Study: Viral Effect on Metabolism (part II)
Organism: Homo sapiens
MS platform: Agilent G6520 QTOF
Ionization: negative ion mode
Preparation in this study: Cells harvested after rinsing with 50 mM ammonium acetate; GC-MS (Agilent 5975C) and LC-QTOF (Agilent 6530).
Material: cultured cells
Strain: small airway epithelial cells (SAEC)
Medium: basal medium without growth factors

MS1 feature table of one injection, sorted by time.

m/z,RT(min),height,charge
255.024,0.80,1.5e3,-
285.258,0.80,1.3e3,-
366.107,0.80,1.3e3,-
391.229,0.80,1.2e3,-
608.380,0.80,1.2e3,-
263.103,0.85,1.9e3,-
391.088,0.92,1.3e3,-
341.026,0.94,2.2e3,-
388.134,0.94,1.6e3,-
347.085,0.95,1.4e3,-
316.062,0.95,1.3e3,-
185.154,0.97,1.3e3,-
446.266,0.97,1.2e3,-
365.258,0.99,1.7e3,-
289.120,0.99,1.2e3,-
156.953,0.99,1.1e3,-
244.988,1.00,1.2e3,-
352.091,1.04,1.8e3,-
352.855,1.04,1.3e3,-
250.033,1.04,1.1e3,-
295.178,1.07,1.2e3,-
380.976,1.09,1.8e3,-
277.059,1.09,1.5e3,-
372.110,1.09,1.3e3,-
459.303,1.09,1.2e3,-
248.050,1.10,2.2e3,-
263.099,1.10,1.8e3,-
475.294,1.10,1.1e3,-
418.250,1.12,1.3e3,-
275.220,1.12,1.1e3,-
178.985,1.14,1.2e3,-
315.255,1.15,1.3e3,-
195.045,1.17,1.5e3,-
352.086,1.17,1.4e3,-
297.153,1.17,1.3e3,-
265.029,1.17,1.2e3,-
276.099,1.17,1.2e3,-
383.119,1.19,2.1e3,-
443.089,1.19,1.6e3,-
372.112,1.19,1.3e3,-
